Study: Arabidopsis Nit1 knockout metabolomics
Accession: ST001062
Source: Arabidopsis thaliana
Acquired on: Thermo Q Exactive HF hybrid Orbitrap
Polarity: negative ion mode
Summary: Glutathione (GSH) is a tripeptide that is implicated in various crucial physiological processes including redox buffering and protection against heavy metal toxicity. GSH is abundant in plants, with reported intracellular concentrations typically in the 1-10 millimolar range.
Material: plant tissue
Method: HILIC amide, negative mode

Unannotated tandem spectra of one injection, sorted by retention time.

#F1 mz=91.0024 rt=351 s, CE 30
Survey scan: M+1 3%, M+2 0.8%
83.0150:100.0
67.5353:95.4
54.0325:88.5
52.2122:87.8
70.6770:82.2
64.4564:73.4

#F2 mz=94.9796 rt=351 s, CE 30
94.9796:100.0
79.9561:58.1

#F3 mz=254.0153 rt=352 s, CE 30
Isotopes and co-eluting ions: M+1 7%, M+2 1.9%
61.9870:100.0
217.0368:1.0

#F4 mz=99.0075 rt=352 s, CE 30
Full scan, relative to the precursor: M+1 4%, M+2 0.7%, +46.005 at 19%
71.0126:100.0
99.0074:11.9
66.8879:1.4
59.9433:1.4

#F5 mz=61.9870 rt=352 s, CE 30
61.9870:100.0

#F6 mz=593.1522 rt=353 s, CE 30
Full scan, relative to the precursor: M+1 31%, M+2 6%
285.0407:100.0
283.0251:96.4
593.1524:74.9
430.0910:49.5
431.0988:42.7
447.0937:40.2
284.0328:10.8
255.0294:3.3
65.9049:2.5
96.9589:2.2
301.0361:2.0
151.0031:1.8
327.0517:1.8
282.9980:1.8
299.0201:1.4
257.0452:1.2

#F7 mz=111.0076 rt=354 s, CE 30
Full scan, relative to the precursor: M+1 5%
83.0126:100.0
55.0176:26.7
111.0074:19.9

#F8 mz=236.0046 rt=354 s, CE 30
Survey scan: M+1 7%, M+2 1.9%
61.9870:100.0
142.9977:10.5

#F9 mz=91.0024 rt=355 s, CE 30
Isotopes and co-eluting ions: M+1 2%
88.5196:100.0
56.9287:89.4
62.1609:88.9
56.6730:85.4

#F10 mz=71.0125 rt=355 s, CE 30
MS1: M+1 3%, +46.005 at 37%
71.0125:100.0
53.0020:10.0
68.9971:2.6
54.8434:2.1

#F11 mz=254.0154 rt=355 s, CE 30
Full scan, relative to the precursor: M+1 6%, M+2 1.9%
61.9870:100.0
142.9976:1.1

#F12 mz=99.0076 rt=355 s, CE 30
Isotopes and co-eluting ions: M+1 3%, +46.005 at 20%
71.0126:100.0
99.0076:10.5
58.5648:2.5
74.5969:2.2
73.2498:2.1
52.6639:2.0
